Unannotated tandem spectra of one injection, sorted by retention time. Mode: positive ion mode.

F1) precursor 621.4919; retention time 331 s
621.4984,100; 280.2969,63; 172.1325,30; 264.2076,28; 295.1154,28; 235.1587,28; 423.9658,27; 115.0520,26; 555.8458,25; 406.3372,24

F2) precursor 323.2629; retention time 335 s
105.0792,100; 123.0981,55; 232.1102,49; 258.9475,46; 145.1226,42; 262.9183,42; 152.0982,38; 158.0467,37; 223.1049,37; 99.0928,36

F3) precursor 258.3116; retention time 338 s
216.9550,100; 187.1271,94; 111.0607,84; 137.1545,79; 252.9919,79; 183.9603,78; 197.1218,78; 205.1468,76; 169.0959,73; 217.9559,73

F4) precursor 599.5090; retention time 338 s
117.1050,100; 175.1540,62; 383.6799,50; 453.3518,41; 268.2575,39; 489.4212,39; 157.1361,36; 285.2590,33; 375.2545,33; 469.2112,33

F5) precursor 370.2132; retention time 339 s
156.0537,100; 289.1717,65; 140.1545,60; 200.0248,57; 265.9219,57; 169.0467,56; 328.2082,56; 293.0776,55; 135.1340,53; 302.1044,51

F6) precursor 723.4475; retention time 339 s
723.4539,100; 533.2685,47; 687.9467,46; 375.2545,45; 491.2901,44; 653.3925,42; 659.5532,42; 513.4208,41; 524.4434,41; 687.2473,41

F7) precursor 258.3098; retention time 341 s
234.9731,100; 235.9805,53; 147.0545,50; 154.0017,48; 162.1366,44; 134.9628,44; 163.1570,44; 204.1986,43; 117.0806,42; 68.9956,41

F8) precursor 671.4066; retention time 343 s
671.4081,100; 437.2583,20; 322.2103,18; 492.8266,17; 187.1407,17; 372.2185,16; 624.4648,16; 281.2225,16; 612.5302,16; 429.2156,15

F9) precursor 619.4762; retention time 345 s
619.4786,100; 195.1204,64; 431.2055,59; 597.3201,58; 123.0937,57; 197.9302,57; 234.0672,57; 359.9748,57; 134.1132,56; 556.7895,55

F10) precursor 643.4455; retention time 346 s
625.4359,100; 626.4385,77; 520.5806,38; 437.2663,35; 607.4248,35; 437.2400,34; 641.2993,32; 101.0841,32; 149.1497,28; 211.1629,28

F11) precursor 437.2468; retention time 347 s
437.2509,100; 303.9859,30; 367.9109,26; 225.0356,24; 434.3484,24; 157.0723,24; 173.1184,24; 332.2013,23; 183.9603,23; 159.1396,22

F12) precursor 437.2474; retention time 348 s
437.2494,100; 311.1769,22; 379.2117,20; 261.9767,20; 316.7103,20; 359.0464,19; 176.1433,18; 139.0210,18; 175.1382,18; 267.1470,18

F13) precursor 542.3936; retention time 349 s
184.0968,100; 243.1430,13; 260.8279,13; 211.1022,13; 338.1447,12; 382.0013,12; 338.1886,12; 264.2012,11; 283.7717,11; 419.2372,11

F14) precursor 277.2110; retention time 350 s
216.9680,100; 253.0021,53; 134.9651,51; 197.2336,43; 142.1385,42; 149.0428,42; 212.9513,42; 206.0773,41; 234.9753,39; 127.0200,38

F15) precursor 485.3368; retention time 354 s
133.1147,100; 157.1197,71; 213.1893,69; 203.2043,68; 189.1810,57; 131.1014,55; 231.1999,50; 129.1329,49; 157.1372,44; 232.2078,43

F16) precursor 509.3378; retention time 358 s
317.9105,100; 263.1971,91; 507.3677,91; 219.0423,84; 175.1464,81; 365.3368,75; 125.1470,73; 129.1193,73; 384.0490,72; 341.2054,69

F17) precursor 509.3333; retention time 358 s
507.3891,100; 368.3669,85; 137.1518,82; 397.2942,82; 422.0275,82; 225.0091,79; 293.1773,79; 478.2422,77; 507.3174,76; 95.1012,74

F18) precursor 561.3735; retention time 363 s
561.3763,100; 505.3013,29; 261.2515,12; 423.3632,11; 494.2017,11; 298.9223,11; 163.1686,11; 435.2985,11; 104.1320,10; 149.1124,10

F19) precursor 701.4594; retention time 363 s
437.2514,100; 438.2509,38; 701.4648,36; 203.1663,15; 482.8951,12; 135.1356,11; 295.1932,11; 105.1271,10; 147.1354,9; 392.9200,9

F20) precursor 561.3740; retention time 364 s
561.3795,100; 505.3006,34; 104.1191,22; 506.3028,15; 559.4161,12; 293.0080,10; 428.0441,9; 541.3370,9; 262.0913,9; 103.0293,8

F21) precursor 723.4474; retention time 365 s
437.2542,100; 723.4546,99; 438.2545,35; 328.2465,34; 311.1825,31; 466.6784,30; 455.2215,26; 464.3550,25; 211.1325,24; 244.0580,24

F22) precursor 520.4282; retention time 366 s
520.4288,100; 184.0951,58; 236.1816,36; 392.6502,32; 137.0340,29; 104.1209,29; 135.1346,27; 237.1480,27; 408.4726,27; 195.1324,26

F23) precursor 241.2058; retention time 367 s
171.1216,100; 146.1126,42; 155.1008,38; 136.1033,36; 139.0918,36; 172.1304,35; 184.1283,34; 151.0939,33; 175.1703,32; 149.1502,31

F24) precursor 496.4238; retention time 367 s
236.1777,100; 496.4276,33; 494.4117,32; 237.1789,17; 184.0940,14; 359.3021,13; 476.4028,12; 478.4111,12; 134.9962,11; 162.1320,11

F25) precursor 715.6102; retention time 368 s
713.5310,100; 129.0903,73; 145.0631,70; 201.1540,68; 437.2441,62; 323.3198,61; 596.7479,57; 201.1868,56; 439.3126,54; 636.2955,51

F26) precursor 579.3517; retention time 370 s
353.3070,100; 354.3105,37; 341.0922,32; 334.0755,24; 218.0585,23; 214.0184,22; 231.0200,20; 246.2751,20; 339.2249,19; 462.0638,19

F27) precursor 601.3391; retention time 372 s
601.3390,100; 423.3578,26; 437.9260,23; 342.2370,23; 159.1466,22; 354.1140,21; 383.8659,21; 393.2863,21; 557.7228,21; 172.1346,20

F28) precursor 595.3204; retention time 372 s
595.3204,100; 413.3231,31; 560.8013,29; 246.2184,29; 264.9964,29; 331.2455,28; 354.3875,28; 542.1378,28; 259.1646,28; 375.0915,28

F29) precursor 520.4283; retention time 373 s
184.0937,100; 236.1766,84; 431.3272,78; 520.4228,58; 432.3328,50; 429.3042,33; 237.1847,31; 185.0917,28; 335.3014,28; 219.1554,26

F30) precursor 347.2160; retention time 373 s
293.0840,100; 266.1801,54; 319.1931,52; 240.1313,50; 191.0651,47; 293.1715,47; 245.0200,44; 121.0742,43; 193.1421,43; 252.9502,43

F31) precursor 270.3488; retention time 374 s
158.2071,100; 156.1916,19; 111.9932,15; 119.1043,15; 162.8535,14; 167.0587,13; 180.0654,12; 237.1299,11; 95.0953,11; 98.9931,11

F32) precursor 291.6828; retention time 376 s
125.0102,100; 184.0930,88; 210.9884,86; 249.2116,83; 158.0578,70; 222.9305,70; 254.1567,67; 256.1343,65; 156.0597,64; 203.0443,62

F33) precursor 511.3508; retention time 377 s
511.3442,100; 98.9973,21; 311.7003,18; 483.2487,18; 289.1790,12; 347.1862,11; 245.0684,11; 241.2261,11; 280.1456,11; 341.2195,11

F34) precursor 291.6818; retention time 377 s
184.0954,100; 147.0446,99; 162.0714,70; 197.0330,69; 210.9902,64; 255.0232,64; 249.2104,63; 203.1226,61; 228.8894,61; 250.2139,60

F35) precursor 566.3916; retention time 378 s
507.3056,100; 104.1177,69; 508.3083,58; 564.4430,53; 383.3000,49; 361.3153,33; 184.0929,32; 308.1472,32; 344.1591,32; 313.7101,31

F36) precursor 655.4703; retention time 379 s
313.3066,100; 239.2624,59; 375.0269,19; 158.9844,16; 589.9942,16; 141.1725,16; 277.2078,16; 331.3152,15; 646.8575,15; 445.1783,14

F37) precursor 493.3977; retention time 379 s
236.1736,100; 478.4091,43; 237.1810,39; 239.2616,25; 284.3148,24; 381.2750,24; 249.1322,20; 177.7959,15; 223.1496,14; 161.1602,14

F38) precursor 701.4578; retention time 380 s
701.4597,100; 437.2235,24; 503.9541,23; 549.7582,18; 121.1199,16; 287.2656,16; 179.0892,16; 531.8179,15; 215.1630,15; 133.0793,15

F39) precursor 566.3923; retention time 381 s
507.3064,100; 563.3874,36; 147.0021,33; 563.4495,31; 566.3986,29; 242.3072,25; 304.2823,19; 508.3113,19; 147.0414,19; 169.1063,18

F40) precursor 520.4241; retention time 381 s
520.4256,100; 184.0929,40; 431.3301,22; 104.1190,19; 415.3253,18; 236.1784,16; 502.4010,11; 317.2384,9; 222.2288,9; 349.2180,9

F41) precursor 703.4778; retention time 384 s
703.4795,100; 355.2248,24; 173.1473,14; 146.0449,13; 260.1982,13; 393.3667,13; 363.2262,12; 363.1200,12; 243.0437,11; 156.0487,11

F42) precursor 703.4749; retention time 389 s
437.2475,100; 703.4740,69; 439.3238,48; 309.1997,45; 461.4057,45; 513.1008,44; 291.1963,41; 701.4894,41; 209.1748,40; 296.9134,39

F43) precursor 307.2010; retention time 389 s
197.1051,100; 168.9665,84; 217.0841,82; 184.1386,81; 194.0930,77; 189.0708,75; 78.9712,73; 145.1155,73; 115.0520,67; 245.1491,67

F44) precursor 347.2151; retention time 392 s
289.1877,100; 233.1163,77; 177.0506,44; 131.0376,39; 290.1940,38; 155.0458,37; 293.1833,34; 239.9691,33; 275.1852,32; 197.0520,31

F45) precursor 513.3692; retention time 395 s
513.3680,100; 484.2492,14; 403.2258,14; 483.2436,13; 326.1345,11; 346.2524,11; 343.2378,11; 173.0870,10; 451.8698,10; 453.2714,10

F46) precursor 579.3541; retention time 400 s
353.3071,100; 341.0921,23; 354.3095,20; 249.0319,14; 355.3088,10; 521.3394,7; 481.3742,7; 461.3544,7; 236.1609,7; 343.2294,7

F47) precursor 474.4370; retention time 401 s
236.1780,100; 474.4366,83; 113.0132,28; 144.1173,22; 409.2477,20; 269.2645,18; 187.0618,17; 472.3488,17; 237.1779,16; 456.4260,14

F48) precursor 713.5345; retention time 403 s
713.5318,100; 407.2265,40; 339.2583,35; 601.3324,33; 617.3258,33; 322.9468,31; 354.3213,31; 371.2016,30; 697.0872,30; 211.0617,30

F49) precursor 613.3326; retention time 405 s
611.3721,100; 595.3134,95; 611.4353,78; 313.3130,72; 249.1638,54; 200.1543,53; 315.0124,51; 99.9109,49; 251.1534,49; 262.2540,49

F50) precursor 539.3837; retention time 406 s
539.3853,100; 537.4063,77; 419.2251,17; 287.2741,16; 137.0729,14; 270.2597,13; 200.1741,10; 161.1531,10; 523.3228,10; 215.1120,9

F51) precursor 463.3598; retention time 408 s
463.3600,100; 123.0606,15; 420.2324,12; 300.2047,10; 319.1486,9; 337.3437,9; 419.2251,9; 111.0523,8; 111.1320,8; 221.1708,8

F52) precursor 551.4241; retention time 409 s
551.4224,100; 548.4642,27; 549.4617,19; 236.1788,14; 237.1825,7; 109.1122,6; 131.0946,6; 293.2447,5; 123.1291,5; 293.2719,5

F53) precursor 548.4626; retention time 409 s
548.4630,100; 236.1790,82; 184.0953,22; 546.4434,19; 131.1083,17; 491.3652,17; 95.0940,16; 104.1204,16; 277.1087,16; 171.1416,15

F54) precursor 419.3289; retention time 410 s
419.3311,100; 146.9957,15; 293.1692,14; 321.1877,13; 326.2927,11; 140.1616,11; 178.0744,11; 279.0970,10; 359.9145,10; 142.0768,10

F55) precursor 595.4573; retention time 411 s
595.4555,100; 149.1060,17; 347.0195,17; 567.2490,17; 180.9117,16; 518.8791,16; 159.0390,16; 275.0769,16; 495.2822,15; 158.1318,15

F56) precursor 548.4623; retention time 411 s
236.1782,100; 548.4575,67; 530.4600,24; 305.1740,22; 184.0904,21; 335.3031,16; 531.4520,16; 183.1945,15; 452.1999,15; 263.2025,13

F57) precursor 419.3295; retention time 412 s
419.3270,100; 293.1693,15; 146.9996,10; 417.3068,10; 333.2071,10; 123.0584,8; 221.0820,7; 200.1346,7; 321.1864,7; 261.1945,7

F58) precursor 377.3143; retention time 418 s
375.2987,100; 175.1668,81; 267.2398,75; 133.1146,68; 143.1019,68; 235.1587,64; 161.1522,61; 93.0803,52; 147.0786,50; 129.0719,46

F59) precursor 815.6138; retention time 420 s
815.6104,100; 319.2019,29; 406.3414,27; 491.3299,26; 334.2870,25; 515.4028,24; 749.2891,22; 545.9001,22; 660.8780,22; 754.4084,22

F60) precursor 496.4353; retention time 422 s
104.1189,100; 236.1769,76; 184.0925,67; 496.4363,63; 401.3115,31; 147.1004,29; 301.1815,26; 409.3414,25; 482.4304,24; 399.6844,23

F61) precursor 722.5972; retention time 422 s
133.0986,100; 291.2638,47; 335.3054,47; 177.1340,33; 337.2450,31; 241.9373,31; 179.1544,30; 392.1280,30; 401.3256,30; 219.1625,29

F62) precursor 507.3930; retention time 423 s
507.3909,100; 505.3957,8; 235.1557,7; 107.9821,6; 293.0845,6; 333.0617,5; 385.2372,5; 437.1974,5; 456.2596,5; 117.0806,5

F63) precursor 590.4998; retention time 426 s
133.0990,100; 165.1124,69; 319.2591,62; 247.2333,55; 121.0801,54; 248.2396,54; 357.2836,54; 235.1404,49; 127.0492,47; 401.1780,46

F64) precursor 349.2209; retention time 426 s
294.2476,100; 179.1672,74; 327.1526,71; 93.0823,57; 293.2515,57; 227.0047,55; 129.1081,52; 143.0393,50; 184.1467,47; 306.9341,46

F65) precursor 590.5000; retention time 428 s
247.2330,100; 291.2704,96; 321.2215,83; 133.1033,75; 239.1835,70; 369.1261,67; 177.1346,62; 311.2296,62; 275.0814,61; 357.9310,61

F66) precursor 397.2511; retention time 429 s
135.0955,100; 119.0977,66; 286.3492,55; 134.0833,48; 207.1272,42; 147.1390,34; 129.0847,29; 120.1012,27; 113.1090,26; 352.3832,26

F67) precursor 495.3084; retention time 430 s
134.9975,100; 495.3069,70; 209.0413,62; 361.3196,41; 91.0652,30; 401.3147,30; 293.2025,29; 156.9851,25; 419.2374,25; 437.3238,24

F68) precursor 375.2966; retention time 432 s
375.2949,100; 249.1357,32; 315.2562,28; 373.2408,24; 319.2411,21; 259.0277,20; 309.9423,20; 283.3026,19; 181.0777,19; 203.1306,19

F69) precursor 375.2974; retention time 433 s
375.2962,100; 157.1221,24; 91.0635,21; 162.1823,21; 95.9773,21; 159.1497,21; 271.1309,20; 137.1196,20; 93.0784,19; 168.2067,19

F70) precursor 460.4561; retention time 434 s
341.2229,100; 175.0198,55; 329.2224,50; 248.2002,48; 191.1566,47; 200.1206,46; 206.9913,44; 364.1714,43; 159.1371,42; 204.1247,42

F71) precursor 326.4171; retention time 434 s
119.1019,100; 203.9484,98; 216.1789,87; 121.1153,78; 123.0926,73; 267.1569,70; 125.1093,68; 293.1833,68; 303.1572,68; 137.1475,65

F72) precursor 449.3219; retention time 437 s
169.0457,100; 113.0126,93; 193.1154,71; 447.3431,54; 123.0982,41; 274.2995,38; 340.3334,38; 405.3550,37; 313.2133,36; 46.9697,36

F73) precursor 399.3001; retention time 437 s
117.0892,100; 313.1675,89; 121.0770,85; 161.1522,84; 221.1027,84; 120.1044,79; 223.2240,77; 287.9414,77; 186.1075,74; 276.1454,73

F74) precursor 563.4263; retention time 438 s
293.2057,100; 293.2469,37; 291.2606,32; 537.5889,31; 561.4579,28; 343.2036,27; 300.1082,25; 117.0828,22; 365.2091,21; 168.1680,20

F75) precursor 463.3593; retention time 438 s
463.3597,100; 341.2238,53; 193.1542,28; 289.2567,26; 379.2095,25; 136.9471,25; 294.3472,25; 337.3035,24; 172.9719,24; 447.9477,24

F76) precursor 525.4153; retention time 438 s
525.4121,100; 522.4417,69; 522.6619,56; 196.1450,54; 441.5212,52; 468.2806,46; 274.1776,44; 372.3415,44; 277.2446,43; 86.0664,42

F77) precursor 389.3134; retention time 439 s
387.3576,100; 276.2194,72; 119.1074,67; 151.0274,61; 109.0727,60; 262.2185,55; 263.1638,54; 330.2525,49; 149.1352,48; 185.0662,48

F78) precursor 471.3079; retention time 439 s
113.0105,100; 337.3151,85; 176.0799,58; 134.9971,55; 148.8849,55; 471.3127,54; 213.0966,51; 469.3421,51; 121.1152,50; 143.1084,50

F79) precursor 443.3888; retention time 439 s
443.3866,100; 165.1092,20; 188.9558,14; 321.2571,14; 181.1405,13; 371.0866,13; 107.0986,13; 123.0538,13; 229.1841,13; 139.0234,13

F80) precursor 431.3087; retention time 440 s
429.3690,100; 311.3321,19; 169.0455,15; 265.1047,14; 136.1006,14; 307.3686,14; 137.1499,14; 429.4509,13; 141.0703,13; 415.3462,13

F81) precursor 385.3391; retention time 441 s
385.3386,100; 261.0855,17; 332.2631,16; 249.0162,15; 134.1109,15; 370.2857,15; 285.9857,14; 249.1796,14; 134.9143,14; 181.1045,14

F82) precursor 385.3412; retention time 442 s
385.3398,100; 299.1297,13; 92.0634,11; 112.1331,10; 225.0178,10; 109.0769,10; 328.9263,10; 99.0651,10; 119.0987,10; 263.8843,10

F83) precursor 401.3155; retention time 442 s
399.3539,100; 176.1011,26; 311.9640,25; 265.1112,25; 214.9865,24; 191.0988,24; 177.1062,23; 219.1389,23; 390.0457,23; 98.0712,22

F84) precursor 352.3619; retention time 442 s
221.1738,100; 113.0792,95; 109.1167,93; 253.0592,93; 300.1841,93; 135.1317,91; 105.0843,89; 155.1252,89; 203.1618,89; 304.9098,84

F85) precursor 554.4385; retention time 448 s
554.4410,100; 551.4293,27; 119.1009,25; 273.7164,24; 404.7862,24; 445.3186,24; 245.2863,22; 359.6805,22; 120.0935,22; 195.0843,22

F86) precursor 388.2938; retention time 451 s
341.2189,100; 262.2076,57; 342.2295,57; 277.2181,35; 195.0648,34; 176.1539,30; 215.1295,29; 341.2680,28; 215.1587,27; 120.0935,26

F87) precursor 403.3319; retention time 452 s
403.3365,100; 120.0498,82; 117.0806,78; 251.1535,76; 221.0317,75; 273.1634,75; 276.2678,72; 173.0714,70; 336.2259,70; 107.1089,69

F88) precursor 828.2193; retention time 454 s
828.2073,100; 826.2266,84; 618.1443,56; 825.3286,52; 674.1973,51; 552.0468,49; 249.1136,46; 184.0927,43; 438.4109,42; 329.2188,41

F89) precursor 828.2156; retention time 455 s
828.2181,100; 826.2101,62; 373.9991,46; 371.9950,33; 441.9792,32; 443.9629,28; 784.2471,27; 392.0085,25; 398.1141,22; 459.0103,21

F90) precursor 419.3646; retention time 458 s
359.3121,100; 327.9272,95; 130.0825,89; 237.2144,87; 365.2357,87; 314.2392,84; 362.3770,84; 375.3713,84; 346.1488,79; 401.3542,79

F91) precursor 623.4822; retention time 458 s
623.4838,100; 621.4852,34; 95.0940,20; 620.4129,20; 341.2254,19; 305.1288,18; 291.1862,18; 319.2535,17; 323.2295,17; 209.1460,17

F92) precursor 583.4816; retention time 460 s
581.3936,100; 179.1384,71; 372.2954,71; 281.0023,67; 463.2932,67; 465.2575,67; 325.3120,66; 239.1466,65; 581.4804,65; 109.0728,63

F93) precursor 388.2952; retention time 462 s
341.2218,100; 276.1537,79; 194.1402,47; 176.1259,46; 388.2972,29; 167.1280,27; 148.1282,24; 277.1610,22; 149.1158,22; 342.2231,21

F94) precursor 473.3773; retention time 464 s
471.3746,100; 123.1291,69; 343.2257,65; 471.3054,61; 271.8786,60; 341.2205,58; 297.2016,57; 189.1529,55; 249.1701,55; 414.3206,55

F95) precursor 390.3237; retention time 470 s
304.2773,100; 123.0562,95; 162.1569,93; 155.0841,91; 181.0885,89; 109.1185,88; 313.9888,86; 297.3663,81; 171.1313,79; 183.9496,77

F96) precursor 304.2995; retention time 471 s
119.1009,100; 68.0827,64; 217.0900,64; 259.1542,62; 106.0773,60; 241.1454,56; 148.1015,53; 147.1342,52; 161.1497,51; 250.1073,51

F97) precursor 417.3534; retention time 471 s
289.2872,100; 153.0735,93; 268.8905,87; 198.0844,65; 190.1342,60; 195.1566,59; 332.3466,58; 235.1435,57; 212.1505,53; 278.2099,53

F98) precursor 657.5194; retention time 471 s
267.1569,100; 406.4739,40; 655.4861,40; 201.0255,39; 471.2892,38; 248.2410,36; 289.2128,36; 117.1065,34; 589.5284,34; 281.3061,34

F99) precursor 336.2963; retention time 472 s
224.1568,100; 336.2987,24; 225.1611,22; 105.0813,12; 311.2263,12; 152.1228,11; 196.1199,10; 214.1964,10; 271.1964,8; 98.0396,8

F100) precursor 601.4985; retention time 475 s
349.2541,100; 186.1476,60; 157.1210,51; 327.2618,38; 391.3047,38; 175.1488,37; 299.2302,36; 321.2679,35; 295.9813,34; 389.3503,32

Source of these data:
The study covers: Acropora, Porites
Instrument: maXis
Sample: setting: Starbuck island; extract: 70% methanol; material: coral or algae tissue disc; method: maXis qTOF positive mode; transect sample: E
Project: Southern Line Islands Coral Interactions metabolome
